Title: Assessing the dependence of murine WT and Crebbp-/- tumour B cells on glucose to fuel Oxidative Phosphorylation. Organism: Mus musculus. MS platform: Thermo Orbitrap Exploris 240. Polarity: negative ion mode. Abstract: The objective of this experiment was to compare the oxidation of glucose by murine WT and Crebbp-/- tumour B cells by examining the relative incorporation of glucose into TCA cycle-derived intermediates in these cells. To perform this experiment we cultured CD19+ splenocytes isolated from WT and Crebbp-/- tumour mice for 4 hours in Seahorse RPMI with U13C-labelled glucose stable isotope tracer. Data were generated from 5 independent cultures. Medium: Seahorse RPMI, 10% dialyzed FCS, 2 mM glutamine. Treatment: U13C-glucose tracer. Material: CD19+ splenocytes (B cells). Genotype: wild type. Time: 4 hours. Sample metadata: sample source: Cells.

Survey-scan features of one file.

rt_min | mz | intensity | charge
0.14 | 81.046 | 2.0e6 | -
0.17 | 81.046 | 2.0e6 | -
0.17 | 186.104 | 8.4e5 | -
0.19 | 169.098 | 8.4e5 | -
0.22 | 135.093 | 1.7e6 | -
0.27 | 169.098 | 8.3e5 | -
0.41 | 169.098 | 8.7e5 | -
0.44 | 81.046 | 2.0e6 | -
0.46 | 186.104 | 8.4e5 | -
0.48 | 81.046 | 2.0e6 | -
0.49 | 135.093 | 1.6e6 | -
0.49 | 169.098 | 8.3e5 | -
0.60 | 135.093 | 1.6e6 | -
0.70 | 94.981 | 1.0e6 | -
0.76 | 166.054 | 6.3e6 | -
0.83 | 186.104 | 8.4e5 | -
0.84 | 169.098 | 8.6e5 | -
0.86 | 135.093 | 1.6e6 | -
0.94 | 135.093 | 1.6e6 | -
0.96 | 94.981 | 1.0e6 | -
1.04 | 135.093 | 1.6e6 | -
1.04 | 186.104 | 8.3e5 | -
1.05 | 94.981 | 1.0e6 | -
1.10 | 81.046 | 1.9e6 | -
1.19 | 885.550 | 5.0e6 | 1
1.19 | 834.529 | 3.3e6 | 1
1.19 | 810.530 | 2.0e6 | 1
1.19 | 786.529 | 1.8e6 | 1
1.19 | 163.062 | 1.4e6 | -
1.19 | 857.519 | 8.9e5 | 1
1.19 | 80.965 | 8.2e5 | -
1.21 | 883.534 | 8.5e5 | 1
1.22 | 149.108 | 6.6e5 | -
1.26 | 697.291 | 3.4e6 | -
1.26 | 766.540 | 2.9e6 | -
1.26 | 202.079 | 2.8e6 | -
1.26 | 746.513 | 2.4e6 | -
1.26 | 298.943 | 2.3e6 | 1
1.26 | 738.508 | 1.3e6 | -
1.26 | 762.508 | 9.8e5 | 1
1.26 | 723.517 | 8.8e5 | -
1.26 | 790.540 | 8.6e5 | -
1.26 | 764.525 | 8.5e5 | 1
1.27 | 281.249 | 1.1e6 | 1
1.29 | 163.062 | 1.5e6 | -
1.29 | 241.217 | 8.4e5 | -
1.29 | 209.085 | 8.2e5 | -
1.29 | 655.422 | 8.1e5 | 1
1.30 | 265.148 | 2.4e6 | 1
1.30 | 722.513 | 1.9e6 | -
1.30 | 135.093 | 1.8e6 | -
1.30 | 251.096 | 1.7e6 | 1
1.30 | 311.169 | 1.7e6 | 1
1.30 | 325.184 | 1.7e6 | 1
1.30 | 698.295 | 1.3e6 | -
1.30 | 80.965 | 9.6e5 | -
1.30 | 870.587 | 8.4e5 | -
1.30 | 339.200 | 7.8e5 | 1
1.30 | 773.534 | 7.2e5 | -
1.30 | 200.119 | 6.7e5 | -
1.32 | 842.556 | 2.1e6 | 1
1.32 | 767.544 | 1.3e6 | -
1.32 | 792.539 | 1.1e6 | 1
1.32 | 283.273 | 1.0e6 | -
1.32 | 750.546 | 7.5e5 | 1
1.32 | 846.588 | 7.0e5 | -
1.33 | 818.556 | 2.4e6 | 1
1.33 | 747.517 | 1.6e6 | 1
1.33 | 199.170 | 7.5e5 | 1
1.33 | 868.571 | 6.9e5 | 1
1.35 | 357.301 | 2.0e6 | -
1.35 | 135.093 | 1.8e6 | -
1.35 | 794.555 | 7.1e5 | 1
1.36 | 255.233 | 3.0e8 | 1
1.36 | 283.264 | 2.2e8 | 1
1.36 | 227.202 | 3.5e6 | 1
1.36 | 311.296 | 2.4e6 | 1
1.36 | 163.062 | 1.5e6 | -
1.36 | 239.060 | 1.4e6 | -
1.36 | 279.124 | 1.2e6 | 1
1.36 | 70.816 | 9.5e5 | -
1.36 | 284.264 | 7.8e5 | -
1.38 | 202.079 | 5.2e6 | 1
1.38 | 81.046 | 2.3e6 | -
1.38 | 269.249 | 1.6e6 | 1
1.38 | 820.572 | 1.2e6 | -
1.38 | 715.610 | 8.4e5 | 1
1.39 | 393.278 | 6.0e6 | 1
1.39 | 695.564 | 5.2e6 | 1
1.39 | 723.595 | 3.8e6 | 1
1.39 | 667.532 | 2.3e6 | 1
1.39 | 255.224 | 2.2e6 | 1
1.39 | 365.246 | 1.8e6 | -
1.39 | 687.578 | 1.3e6 | 1
1.39 | 375.311 | 1.1e6 | 1
1.39 | 722.599 | 9.9e5 | -
1.39 | 255.221 | 9.3e5 | -
1.39 | 713.574 | 8.6e5 | 1
1.41 | 347.280 | 1.7e6 | -
1.41 | 157.123 | 1.7e6 | -
1.41 | 94.981 | 1.1e6 | -
1.42 | 413.197 | 1.9e6 | 1
1.42 | 283.256 | 1.9e6 | 1
1.42 | 329.270 | 1.5e6 | -
1.42 | 694.568 | 1.2e6 | -
1.42 | 659.547 | 6.6e5 | 1
1.44 | 255.243 | 1.7e6 | -
1.44 | 255.246 | 8.2e5 | -
1.45 | 205.160 | 7.4e5 | 1
1.47 | 165.041 | 2.2e6 | 1
1.47 | 480.309 | 1.0e6 | 1
1.47 | 283.275 | 9.1e5 | -
1.47 | 437.267 | 7.4e5 | 1
1.48 | 584.357 | 1.0e7 | 1
1.48 | 81.046 | 2.3e6 | -
1.52 | 556.326 | 1.2e7 | 1
1.52 | 171.103 | 8.3e5 | 1
1.52 | 570.341 | 7.7e5 | -
1.53 | 409.236 | 8.7e5 | 1
1.53 | 80.965 | 8.2e5 | -
1.56 | 237.124 | 3.3e6 | 1
1.58 | 163.062 | 1.4e6 | -
1.59 | 183.082 | 1.1e8 | 1
1.59 | 166.054 | 7.7e6 | -
1.59 | 139.093 | 1.7e6 | -
1.59 | 367.172 | 1.4e6 | -
1.59 | 310.130 | 9.8e5 | 1
1.59 | 541.391 | 8.2e5 | 1
1.61 | 394.170 | 8.4e5 | 1
1.62 | 80.965 | 1.3e6 | -
1.64 | 169.098 | 2.7e6 | 1
1.64 | 170.997 | 9.8e5 | -
1.64 | 218.103 | 8.5e5 | -
1.70 | 94.981 | 1.2e6 | -
1.70 | 91.022 | 9.5e5 | -
1.75 | 166.054 | 8.6e6 | -
1.75 | 80.965 | 1.1e6 | -
1.75 | 377.142 | 7.1e5 | 1
1.78 | 91.022 | 1.0e6 | -
1.79 | 75.009 | 4.7e6 | -
1.79 | 94.981 | 1.4e6 | -
1.85 | 75.009 | 2.8e7 | -
1.87 | 75.009 | 3.2e7 | -
1.87 | 183.082 | 2.0e7 | -
1.87 | 91.022 | 1.3e6 | 1
1.88 | 75.009 | 3.6e7 | -
1.88 | 163.062 | 1.4e6 | -
1.90 | 135.093 | 1.2e6 | -
1.91 | 75.009 | 4.7e7 | 1
1.95 | 75.009 | 4.9e7 | 1
1.95 | 91.022 | 1.4e6 | -
1.98 | 75.009 | 5.2e7 | 1
1.98 | 163.062 | 1.4e6 | -
2.07 | 75.009 | 5.9e7 | -
2.10 | 186.104 | 9.6e5 | -
2.10 | 157.123 | 7.5e5 | -
2.12 | 75.009 | 5.7e7 | -
2.13 | 163.062 | 1.6e6 | -
2.16 | 186.104 | 1.0e6 | -
2.16 | 149.108 | 8.7e5 | -
2.19 | 157.123 | 9.9e5 | -
2.21 | 75.009 | 5.3e7 | -
2.21 | 81.046 | 3.0e6 | -
2.30 | 81.046 | 4.3e6 | -
2.30 | 135.093 | 3.7e6 | -
2.30 | 157.123 | 1.7e6 | -
2.30 | 163.062 | 1.5e6 | -
2.32 | 186.104 | 1.6e6 | -
2.32 | 149.108 | 1.4e6 | -
2.35 | 75.009 | 3.7e7 | 1
2.38 | 186.104 | 1.7e6 | -
2.38 | 163.062 | 1.5e6 | -
2.39 | 75.009 | 2.9e7 | -
2.39 | 81.046 | 6.1e6 | -
2.39 | 166.054 | 5.6e6 | -
2.39 | 135.093 | 4.9e6 | -
2.39 | 157.123 | 2.4e6 | 1
2.39 | 149.108 | 1.6e6 | 1
2.39 | 94.981 | 1.5e6 | -
2.39 | 200.119 | 1.2e6 | -
2.41 | 281.249 | 6.8e5 | 1
2.42 | 176.010 | 1.8e6 | 1
2.44 | 81.046 | 6.5e6 | 1
2.44 | 135.093 | 5.0e6 | 1
2.44 | 163.062 | 1.5e6 | -
2.46 | 94.981 | 1.6e6 | -
2.46 | 200.119 | 1.4e6 | -
2.47 | 81.046 | 6.2e6 | 1
2.56 | 166.054 | 1.0e7 | 1
2.58 | 200.119 | 1.7e6 | 1
2.58 | 163.062 | 1.6e6 | -
2.60 | 186.104 | 2.7e6 | 1
2.60 | 238.108 | 8.2e5 | 1
2.60 | 239.140 | 6.6e5 | 1
2.61 | 556.326 | 1.6e7 | 1
2.61 | 584.357 | 1.4e7 | 1
2.61 | 237.124 | 6.2e6 | 1
2.61 | 81.046 | 4.0e6 | -
2.61 | 171.066 | 1.7e6 | 1
2.61 | 480.310 | 1.3e6 | 1
2.61 | 409.236 | 1.1e6 | -
2.61 | 570.341 | 1.0e6 | 1
2.61 | 110.025 | 8.8e5 | -
2.61 | 437.267 | 8.8e5 | 1
2.61 | 129.019 | 8.4e5 | -
2.61 | 582.341 | 7.9e5 | -
2.63 | 367.172 | 1.3e7 | 1
2.63 | 121.030 | 6.7e6 | -
2.63 | 139.093 | 5.6e6 | 1
2.63 | 202.079 | 5.5e6 | 1
2.63 | 185.087 | 3.3e6 | 1
2.63 | 183.088 | 2.8e6 | -
2.63 | 101.061 | 2.7e6 | -
2.63 | 85.030 | 2.3e6 | -
2.63 | 394.170 | 2.0e6 | 1
2.63 | 87.045 | 1.8e6 | -
2.63 | 366.166 | 1.0e6 | -
2.63 | 389.154 | 9.9e5 | 1
2.63 | 226.109 | 8.4e5 | -
2.63 | 183.089 | 8.2e5 | -
2.63 | 157.087 | 7.8e5 | -
2.63 | 183.091 | 7.3e5 | -
2.63 | 185.082 | 7.1e5 | -
2.63 | 157.051 | 6.5e5 | -
2.64 | 184.086 | 1.4e7 | 1
2.64 | 482.254 | 1.4e6 | 2
2.64 | 183.086 | 6.5e5 | -
2.72 | 166.054 | 6.6e6 | -
2.73 | 186.104 | 9.1e5 | -
2.75 | 135.093 | 1.8e6 | -
2.76 | 166.054 | 6.7e6 | -
2.76 | 94.981 | 1.5e6 | -
2.83 | 75.009 | 8.8e5 | -
2.87 | 166.054 | 6.8e6 | -
2.87 | 135.093 | 1.8e6 | -
2.87 | 94.981 | 1.7e6 | -
2.89 | 178.051 | 1.6e6 | 1
2.98 | 94.981 | 1.7e6 | -
3.06 | 94.981 | 1.9e6 | -
3.06 | 186.104 | 8.7e5 | -
3.08 | 135.093 | 1.8e6 | -
3.13 | 166.018 | 7.3e6 | 1
3.16 | 81.046 | 2.1e6 | -
3.17 | 166.054 | 6.4e6 | -
3.19 | 94.981 | 1.9e6 | 1
3.19 | 135.093 | 1.8e6 | -
3.23 | 94.981 | 2.0e6 | 1
3.23 | 157.123 | 8.8e5 | -
3.23 | 80.965 | 7.4e5 | -
3.25 | 186.104 | 8.5e5 | -
3.30 | 135.093 | 1.7e6 | -
3.33 | 81.046 | 2.1e6 | -
3.34 | 166.054 | 6.8e6 | -
3.39 | 94.981 | 2.1e6 | -
3.39 | 170.997 | 7.2e5 | -
3.39 | 169.098 | 6.6e5 | -
3.45 | 81.046 | 2.1e6 | -
3.45 | 186.104 | 8.6e5 | -
3.49 | 169.098 | 6.9e5 | -
3.53 | 94.981 | 2.3e6 | -
3.55 | 81.046 | 2.1e6 | -
3.56 | 94.981 | 2.4e6 | -
3.59 | 166.054 | 6.5e6 | -
3.75 | 94.981 | 2.3e6 | -
3.84 | 166.054 | 6.4e6 | -
3.86 | 81.046 | 2.1e6 | -
3.86 | 186.104 | 8.8e5 | -
3.88 | 149.108 | 6.5e5 | -
3.91 | 94.981 | 2.5e6 | -
3.95 | 166.054 | 6.5e6 | -
3.97 | 170.997 | 7.7e5 | -
3.99 | 135.093 | 1.7e6 | -
4.00 | 237.091 | 3.0e6 | 1
4.00 | 411.057 | 6.7e5 | 1
4.08 | 94.981 | 2.7e6 | -
4.13 | 81.046 | 2.1e6 | -
4.13 | 169.098 | 7.1e5 | -
4.16 | 135.093 | 1.7e6 | -
4.17 | 128.035 | 8.3e5 | 1
4.19 | 166.054 | 6.4e6 | -
4.20 | 135.093 | 1.7e6 | -
4.20 | 186.104 | 8.9e5 | -
4.25 | 94.981 | 2.8e6 | -
4.27 | 166.054 | 6.6e6 | -
4.30 | 169.098 | 7.6e5 | -
4.31 | 157.123 | 8.9e5 | -
4.36 | 81.046 | 2.1e6 | -
4.39 | 163.062 | 1.3e6 | -
4.41 | 172.958 | 6.6e5 | -
4.42 | 170.997 | 8.0e5 | -
4.50 | 169.098 | 7.8e5 | -
4.53 | 81.046 | 2.1e6 | -
4.55 | 94.981 | 3.0e6 | -
4.58 | 170.997 | 7.5e5 | -
4.63 | 166.054 | 7.3e6 | -
4.64 | 81.046 | 2.0e6 | -
4.70 | 135.093 | 1.7e6 | -
4.70 | 170.997 | 7.7e5 | -
4.72 | 169.098 | 7.6e5 | -
4.83 | 94.981 | 2.9e6 | -
4.84 | 166.054 | 6.5e6 | -
4.86 | 170.997 | 8.5e5 | -
4.88 | 94.981 | 3.0e6 | -
4.92 | 170.997 | 8.8e5 | -
4.92 | 169.098 | 7.7e5 | -
4.94 | 166.054 | 6.7e6 | -
4.95 | 94.981 | 3.0e6 | -
4.97 | 135.093 | 1.6e6 | -
4.98 | 169.098 | 8.0e5 | -
5.09 | 169.098 | 7.9e5 | -
5.11 | 170.997 | 8.5e5 | -
5.14 | 166.054 | 6.7e6 | -
5.17 | 81.046 | 1.8e6 | -
5.22 | 94.981 | 3.2e6 | -
5.22 | 172.958 | 9.7e5 | -
5.33 | 94.981 | 3.0e6 | -
5.33 | 81.046 | 1.7e6 | -
5.33 | 172.958 | 1.0e6 | -
5.42 | 166.054 | 6.8e6 | -
5.42 | 80.965 | 8.1e5 | -
5.44 | 94.981 | 3.1e6 | -
5.45 | 170.997 | 9.4e5 | -
5.53 | 166.054 | 7.1e6 | -
5.53 | 172.958 | 1.2e6 | -
5.64 | 166.054 | 8.0e6 | -
5.64 | 169.098 | 9.9e5 | -
5.66 | 124.122 | 1.2e6 | -
5.66 | 80.965 | 8.3e5 | -
5.67 | 170.997 | 9.6e5 | 1
5.70 | 124.122 | 2.4e6 | -
5.70 | 169.098 | 9.3e5 | -
5.72 | 166.054 | 6.7e6 | -
5.77 | 94.981 | 3.2e6 | -
5.78 | 124.122 | 3.7e6 | 1
5.78 | 172.958 | 1.2e6 | -
5.78 | 169.098 | 9.9e5 | -
5.78 | 80.965 | 8.6e5 | -
5.83 | 166.054 | 7.9e6 | -
5.83 | 377.142 | 6.5e5 | -
5.86 | 80.917 | 9.9e5 | -
5.86 | 78.919 | 9.5e5 | -
5.86 | 254.882 | 7.8e5 | -
5.86 | 252.884 | 7.4e5 | -
5.95 | 94.981 | 3.2e6 | -
5.95 | 172.958 | 1.3e6 | -
5.98 | 80.965 | 8.2e5 | -
6.02 | 169.098 | 7.9e5 | -
6.03 | 94.981 | 3.1e6 | -
6.09 | 183.082 | 6.9e5 | -
6.11 | 210.932 | 7.1e5 | -
6.17 | 170.997 | 9.5e5 | -
6.20 | 210.932 | 2.6e6 | -
6.20 | 226.996 | 1.2e6 | 1
6.23 | 92.928 | 6.6e5 | -
6.25 | 96.970 | 6.9e6 | -
6.25 | 197.808 | 1.9e6 | -
6.25 | 195.811 | 1.4e6 | -
6.25 | 199.805 | 9.7e5 | -
6.25 | 183.082 | 9.3e5 | -
6.25 | 134.895 | 9.2e5 | -
6.26 | 208.935 | 7.9e6 | -
6.26 | 210.932 | 3.3e6 | -
6.26 | 98.967 | 2.5e6 | -
6.26 | 286.912 | 2.4e6 | -
6.26 | 288.909 | 1.1e6 | -
6.26 | 196.065 | 9.3e5 | -
6.26 | 209.934 | 8.6e5 | 1
6.26 | 232.925 | 8.0e5 | -
6.28 | 312.908 | 2.2e6 | 1
6.29 | 330.919 | 2.5e6 | 1
6.31 | 98.967 | 2.8e6 | -
6.32 | 96.970 | 7.8e6 | -
6.32 | 169.098 | 1.6e6 | 1
6.34 | 246.057 | 6.4e6 | 1
6.34 | 92.928 | 1.3e6 | -
6.34 | 329.923 | 6.9e5 | -
6.36 | 94.925 | 9.2e5 | -
6.39 | 196.065 | 1.1e6 | 1
6.40 | 96.970 | 9.7e6 | -
6.40 | 98.967 | 3.7e6 | -
6.45 | 96.970 | 1.1e7 | -
6.45 | 287.052 | 8.7e5 | 1
6.56 | 96.970 | 1.3e7 | 1
6.63 | 208.935 | 8.3e6 | -
6.63 | 210.932 | 3.4e6 | -
6.63 | 286.912 | 2.3e6 | -
6.63 | 288.909 | 1.1e6 | -
6.63 | 209.934 | 8.8e5 | 1
6.63 | 232.925 | 8.2e5 | -
6.65 | 237.124 | 7.4e5 | 1
6.66 | 226.996 | 1.3e6 | -
6.66 | 80.965 | 9.4e5 | -
6.68 | 94.981 | 2.4e6 | -
6.71 | 166.054 | 4.8e6 | -
6.71 | 80.965 | 1.0e6 | -
6.74 | 245.043 | 9.0e5 | 1
6.77 | 81.046 | 1.2e6 | -
6.77 | 223.069 | 1.2e6 | -
6.82 | 172.958 | 1.4e6 | -
6.83 | 187.092 | 1.1e6 | -
